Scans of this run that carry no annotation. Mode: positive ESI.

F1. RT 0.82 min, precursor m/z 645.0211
(171.981,20),(203.069,23),(260.130,26),(278.097,18),(281.896,17),(289.993,22),(294.985,25),(301.073,24),(363.039,32),(375.092,20),(461.019,17),(465.913,34),(479.105,26),(492.869,29),(518.970,35),(581.769,18),(582.019,21),(583.080,18),(584.100,30),(612.192,21),(642.203,21),(643.317,26),(645.015,100)

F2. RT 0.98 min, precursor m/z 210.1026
(87.042,35),(89.059,21),(97.991,7),(103.040,95),(103.073,24),(104.043,15),(107.072,15),(121.059,9),(124.009,6),(130.049,6),(131.071,14),(135.060,6),(147.062,8),(149.999,6),(163.095,100),(164.097,9),(165.076,6),(168.972,6),(168.993,5),(186.043,8),(191.093,27),(191.178,7),(193.060,4),(195.131,21)

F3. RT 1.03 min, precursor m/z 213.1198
(89.059,37),(107.068,3),(116.072,4),(126.044,6),(133.088,29),(148.077,6),(151.079,8),(152.072,5),(159.976,8),(168.083,7),(170.076,11),(170.915,6),(171.080,5),(177.110,11),(195.078,8),(195.124,100),(196.123,5),(197.158,7),(213.122,9)

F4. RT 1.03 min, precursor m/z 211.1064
(84.958,6),(87.045,6),(89.073,11),(103.044,9),(123.050,12),(133.088,8),(140.075,12),(146.015,9),(149.007,10),(151.070,5),(155.079,8),(162.008,7),(163.096,21),(164.102,21),(165.075,7),(170.945,9),(182.130,6),(185.017,5),(188.928,7),(192.105,10),(194.085,6),(195.091,7),(195.124,100),(203.015,7),(211.104,27)

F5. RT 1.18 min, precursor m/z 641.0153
(204.004,67),(245.977,46),(291.076,67),(312.015,49),(346.118,49),(400.057,69),(430.136,85),(469.036,59),(488.543,100),(489.922,82),(508.036,51),(516.927,87),(517.997,62),(546.818,87),(554.353,69),(592.848,54),(594.026,51),(621.131,62),(634.378,56),(641.013,82)

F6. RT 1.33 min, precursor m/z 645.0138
(169.020,60),(197.072,74),(222.093,60),(255.977,46),(310.982,94),(316.971,66),(327.794,51),(348.991,63),(416.949,80),(431.020,100),(433.259,80),(437.339,74),(496.786,69),(533.181,63),(578.077,66),(603.028,74),(606.367,80)

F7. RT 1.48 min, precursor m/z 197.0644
(83.020,5),(112.044,7),(121.074,5),(134.059,10),(140.048,37),(142.968,9),(154.057,6),(167.971,7),(171.035,7),(182.041,7),(197.067,100)

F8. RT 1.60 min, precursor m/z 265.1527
(88.079,11),(111.042,8),(130.054,7),(165.102,16),(220.061,6),(252.940,7),(261.073,5),(261.862,6),(265.153,100)

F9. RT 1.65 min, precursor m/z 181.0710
(97.968,6),(111.043,6),(111.968,11),(124.049,19),(125.050,6),(139.963,7),(141.960,8),(152.952,7),(157.979,8),(159.970,4),(181.071,100)

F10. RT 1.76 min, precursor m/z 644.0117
(229.920,7),(414.439,7),(443.266,6),(458.126,9),(466.158,5),(472.044,7),(473.995,6),(493.027,6),(524.148,8),(545.237,6),(557.882,6),(559.057,5),(566.093,7),(580.111,10),(599.208,10),(602.022,14),(625.431,11),(636.343,5),(640.557,5),(641.020,19),(642.026,9),(644.011,100)

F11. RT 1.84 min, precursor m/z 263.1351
(133.107,4),(134.938,3),(207.052,4),(233.283,3),(261.129,100),(263.136,35)

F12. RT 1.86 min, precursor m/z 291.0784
(81.035,8),(107.061,6),(119.042,9),(133.017,7),(163.024,7),(169.075,8),(172.066,7),(174.958,10),(176.979,8),(177.040,12),(177.063,13),(179.001,6),(185.005,9),(191.080,6),(195.056,10),(203.060,7),(205.014,6),(219.986,7),(221.081,10),(226.106,7),(229.047,8),(229.891,6),(231.079,6),(233.076,6),(246.103,7),(248.035,7),(249.042,8),(251.081,6),(265.097,9),(274.006,9),(275.120,6),(283.000,7),(289.085,45),(289.177,11),(289.347,7),(291.081,100)

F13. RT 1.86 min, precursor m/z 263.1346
(261.130,100),(263.136,34)

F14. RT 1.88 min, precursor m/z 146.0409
(100.989,7),(104.031,9),(111.055,4),(113.036,9),(114.972,6),(126.044,36),(133.034,8),(135.024,8),(135.044,11),(146.041,100)

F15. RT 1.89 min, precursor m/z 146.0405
(100.990,8),(104.009,6),(107.072,7),(111.023,12),(113.033,9),(117.037,18),(122.018,7),(126.044,57),(135.049,16),(146.042,100)

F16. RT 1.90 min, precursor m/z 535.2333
(127.050,4),(180.066,4),(182.103,5),(193.058,6),(203.913,3),(215.962,4),(225.064,4),(239.085,4),(243.030,5),(261.098,4),(261.128,32),(262.136,4),(285.976,3),(291.078,4),(296.684,6),(297.090,100),(298.102,19),(305.062,4),(329.010,3),(334.784,6),(336.975,5),(350.948,4),(351.092,4),(358.960,3),(365.999,6),(372.993,4),(378.109,4),(401.091,4),(415.205,3),(432.947,3),(464.976,3),(487.101,4),(495.343,4),(532.139,4),(532.174,4)

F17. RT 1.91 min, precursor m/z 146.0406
(82.018,13),(90.057,11),(91.023,40),(104.035,51),(113.036,37),(117.033,16),(118.063,16),(119.976,8),(126.045,46),(128.043,18),(133.035,54),(135.050,16),(142.040,17),(146.042,100)

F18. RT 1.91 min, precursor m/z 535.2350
(173.091,5),(221.069,5),(229.109,5),(261.130,21),(262.119,3),(297.090,100),(298.094,15),(301.174,3),(323.232,3),(371.958,4),(400.183,4),(417.012,4),(436.130,4),(516.990,3),(532.196,4)

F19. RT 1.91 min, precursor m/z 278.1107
(85.021,3),(145.014,4),(163.030,3),(171.155,8),(175.063,6),(177.046,5),(186.096,4),(188.122,3),(193.957,4),(193.985,4),(201.063,6),(206.165,6),(215.100,4),(216.104,3),(217.103,12),(218.099,4),(219.105,5),(228.850,4),(232.099,3),(238.939,4),(251.083,5),(254.903,5),(258.095,4),(275.108,12),(276.116,100),(276.305,3),(278.109,20)

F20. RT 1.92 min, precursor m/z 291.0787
(95.087,5),(125.019,3),(137.066,4),(145.075,3),(152.946,4),(161.137,4),(174.082,4),(189.045,3),(193.022,3),(195.086,4),(203.063,5),(206.015,5),(207.046,4),(221.072,3),(227.197,3),(232.085,4),(236.974,3),(246.157,4),(247.071,8),(251.079,5),(265.098,3),(271.079,3),(272.116,3),(272.142,3),(279.839,5),(286.784,3),(289.040,2),(289.087,78),(289.201,2),(289.296,4),(291.079,100)

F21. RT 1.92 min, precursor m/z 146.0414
(90.984,10),(91.056,8),(95.026,12),(104.029,9),(113.037,32),(114.968,8),(118.939,6),(126.045,33),(126.087,15),(132.979,14),(133.016,32),(133.033,37),(135.052,15),(146.039,100)

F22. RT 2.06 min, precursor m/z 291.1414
(93.046,12),(101.053,8),(114.058,9),(120.080,16),(121.078,11),(130.061,7),(140.018,6),(142.089,6),(144.095,10),(159.023,7),(161.050,10),(162.094,5),(167.077,6),(173.067,5),(176.072,7),(185.111,8),(190.084,5),(216.106,5),(226.797,12),(227.979,8),(230.077,6),(231.024,10),(236.862,5),(246.083,7),(246.118,8),(271.124,11),(272.132,6),(273.102,6),(284.690,9),(289.157,19),(291.141,100)

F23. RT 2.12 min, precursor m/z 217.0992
(110.910,5),(119.079,5),(128.056,6),(134.948,4),(138.063,6),(144.081,100),(145.083,22),(172.051,10),(174.105,7),(175.067,5),(200.098,7),(217.100,99)

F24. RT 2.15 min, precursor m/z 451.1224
(110.077,4),(142.941,4),(151.027,4),(171.117,3),(182.043,3),(195.072,4),(206.087,5),(213.126,3),(227.055,3),(235.065,3),(249.067,5),(249.115,3),(254.129,3),(265.097,3),(272.035,3),(284.124,3),(298.075,4),(305.110,4),(321.113,3),(331.170,8),(332.172,4),(333.154,6),(361.165,4),(366.941,3),(371.159,4),(395.118,4),(401.110,5),(403.066,3),(404.451,4),(421.482,5),(424.034,4),(430.103,4),(435.202,4),(449.076,6),(449.173,6),(451.124,100)

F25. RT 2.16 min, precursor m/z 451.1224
(125.027,3),(128.905,2),(142.938,2),(185.081,3),(189.114,2),(194.912,3),(195.058,5),(209.089,3),(210.126,3),(219.110,2),(221.102,3),(226.152,3),(239.037,2),(239.092,3),(268.839,3),(289.115,4),(293.065,2),(307.158,3),(310.152,2),(331.396,2),(332.177,6),(371.139,3),(384.078,2),(387.157,3),(405.042,2),(406.187,2),(407.239,2),(413.181,2),(426.216,3),(433.214,2),(435.137,2),(440.671,5),(448.214,2),(449.200,2),(449.222,2),(451.123,100)

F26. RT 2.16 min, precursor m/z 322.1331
(120.078,14),(132.953,11),(141.031,11),(146.858,11),(147.076,15),(171.029,9),(173.084,12),(186.052,10),(186.086,10),(187.107,14),(188.062,9),(189.072,10),(190.057,14),(192.097,17),(195.063,10),(200.066,18),(210.066,13),(215.128,10),(223.037,11),(225.086,20),(251.203,10),(259.089,11),(259.147,13),(260.088,8),(261.083,9),(273.140,16),(277.093,21),(277.153,14),(279.119,9),(288.139,11),(293.064,15),(306.180,10),(307.123,8),(320.141,100),(320.198,21),(322.136,61)

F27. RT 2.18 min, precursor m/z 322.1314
(261.136,3),(262.134,5),(277.094,4),(319.134,4),(320.139,100),(322.132,17)

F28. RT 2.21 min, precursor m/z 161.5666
(87.043,6),(113.035,6),(115.969,4),(117.037,9),(118.999,4),(122.041,6),(126.044,29),(132.973,5),(135.049,11),(139.051,100),(141.051,11),(142.943,3),(145.016,42),(146.020,8),(147.014,4),(148.057,27)

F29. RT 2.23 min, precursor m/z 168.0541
(79.024,2),(79.053,2),(84.958,3),(98.955,1),(99.851,2),(104.027,2),(108.033,2),(111.029,2),(117.037,4),(121.992,2),(125.991,3),(126.044,5),(126.961,1),(129.030,2),(130.045,2),(132.981,1),(135.051,4),(139.052,23),(141.037,2),(143.969,1),(145.016,2),(146.042,6),(147.034,2),(148.056,6),(155.043,3),(159.033,2),(163.028,4),(168.055,100)

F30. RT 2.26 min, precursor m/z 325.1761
(87.045,1),(101.060,2),(103.041,2),(108.049,1),(116.068,2),(121.074,1),(133.013,1),(137.070,1),(156.995,1),(165.055,1),(167.071,1),(189.100,3),(190.120,1),(192.072,1),(195.115,1),(204.104,1),(207.111,23),(208.113,6),(209.123,1),(225.127,2),(226.122,1),(245.183,1),(255.092,1),(258.030,1),(265.129,1),(278.147,1),(280.163,2),(291.983,1),(297.796,1),(306.185,1),(307.167,1),(314.379,1),(323.059,1),(323.165,3),(323.221,2),(325.177,100)

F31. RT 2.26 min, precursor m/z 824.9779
(84.042,8),(126.056,16),(128.069,9),(138.055,91),(168.067,16),(170.080,76),(188.094,100),(189.101,15),(191.115,8),(218.063,20),(235.062,7),(236.070,8),(356.168,6),(369.119,12),(387.223,6),(393.223,6),(400.174,7),(405.156,15),(421.139,13),(423.164,18),(455.133,7),(505.507,8),(525.155,15),(597.118,7),(608.228,39),(630.200,7),(633.605,8),(650.243,18),(651.236,7),(701.759,8),(722.182,9),(728.166,10),(737.183,7),(739.000,9),(811.313,8),(812.292,7)

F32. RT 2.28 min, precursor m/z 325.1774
(107.068,6),(124.076,5),(134.059,6),(135.065,4),(135.097,4),(146.062,5),(169.932,5),(175.819,5),(177.055,5),(182.121,4),(188.024,4),(190.163,5),(191.086,5),(203.058,4),(204.100,5),(205.128,4),(207.111,69),(212.088,4),(217.049,4),(225.122,7),(250.095,4),(250.963,4),(251.056,4),(257.915,4),(278.092,4),(279.080,4),(279.137,8),(282.062,4),(284.306,5),(289.149,3),(296.205,4),(298.212,4),(306.169,7),(310.097,4),(323.193,4),(325.177,100)

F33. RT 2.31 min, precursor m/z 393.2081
(124.049,10),(152.921,9),(155.082,9),(181.101,11),(182.049,8),(199.169,8),(201.097,10),(213.092,7),(215.061,10),(217.146,12),(219.018,12),(233.172,8),(261.152,7),(265.094,7),(266.069,10),(267.097,8),(275.068,9),(290.120,8),(290.149,8),(305.111,8),(312.189,8),(324.199,7),(327.139,7),(329.182,8),(337.149,10),(338.010,7),(345.138,8),(347.174,14),(347.227,8),(374.153,8),(375.105,10),(383.064,7),(389.824,9),(391.090,10),(391.218,9),(393.208,100)

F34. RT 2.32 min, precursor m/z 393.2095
(110.069,6),(112.084,6),(116.063,5),(155.991,7),(158.113,5),(166.084,6),(167.070,7),(174.094,6),(209.058,5),(217.050,5),(227.090,4),(228.080,4),(230.087,6),(247.076,9),(250.077,5),(254.119,5),(260.143,6),(264.998,4),(279.134,5),(285.060,6),(289.159,6),(301.070,7),(305.151,9),(306.075,8),(308.093,5),(316.157,5),(323.027,6),(333.123,5),(376.154,10),(377.327,6),(384.190,5),(391.094,7),(391.140,6),(391.184,12),(391.236,6),(393.211,100)

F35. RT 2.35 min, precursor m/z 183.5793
(97.967,4),(117.039,5),(124.986,3),(126.044,13),(139.052,33),(141.959,6),(145.016,17),(148.059,9),(152.060,6),(161.064,100),(162.067,5),(163.028,11),(163.067,4),(166.986,3),(174.075,4)

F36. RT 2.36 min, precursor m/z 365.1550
(305.156,14),(306.161,3),(363.162,100),(365.157,28)

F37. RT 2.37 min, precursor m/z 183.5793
(97.970,3),(100.989,8),(112.959,3),(113.037,8),(117.039,6),(119.003,6),(126.045,20),(135.052,4),(137.014,4),(139.051,55),(141.959,14),(144.001,4),(145.016,20),(148.059,16),(160.055,5),(161.065,100),(162.058,5),(163.026,38),(175.062,3)

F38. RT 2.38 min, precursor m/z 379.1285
(99.989,1),(109.977,2),(145.017,3),(159.033,2),(161.065,2),(163.023,2),(177.044,3),(178.982,2),(189.043,4),(196.066,1),(203.058,4),(205.016,3),(206.007,1),(207.054,12),(218.055,2),(219.032,1),(221.069,3),(233.067,5),(234.078,2),(247.090,4),(249.038,3),(251.077,3),(252.086,2),(277.096,19),(291.113,3),(292.062,4),(293.067,4),(295.107,2),(307.085,2),(321.118,3),(335.138,3),(337.090,4),(357.129,2),(361.088,2),(377.145,7),(379.129,100)

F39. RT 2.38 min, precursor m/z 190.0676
(103.036,1),(113.038,3),(114.945,1),(116.963,1),(117.039,5),(118.960,2),(122.158,2),(126.022,2),(126.044,3),(132.961,1),(133.019,2),(137.989,1),(138.031,3),(139.052,9),(144.056,1),(145.017,1),(146.044,2),(147.038,3),(148.060,3),(151.036,1),(152.058,3),(155.047,2),(159.078,1),(160.047,3),(160.990,2),(161.065,22),(162.063,1),(166.018,1),(168.051,5),(177.038,1),(178.999,3),(181.043,1),(190.067,100)

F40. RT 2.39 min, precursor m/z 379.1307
(145.018,7),(163.027,3),(173.070,2),(177.044,3),(189.045,7),(221.070,3),(233.067,5),(247.086,5),(251.078,4),(261.127,3),(265.095,4),(277.097,14),(291.109,3),(319.136,15),(320.139,3),(321.117,3),(377.142,71),(379.130,100)

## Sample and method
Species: Homo sapiens
Instrument: maXis
Study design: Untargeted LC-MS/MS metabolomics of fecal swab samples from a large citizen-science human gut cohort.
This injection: clinical group: unhealthy (not otherwise specified); material: feces; extract: 90% ethanol, resuspended in 50% methanol
Project: AmericanGut3K dataset
Accession: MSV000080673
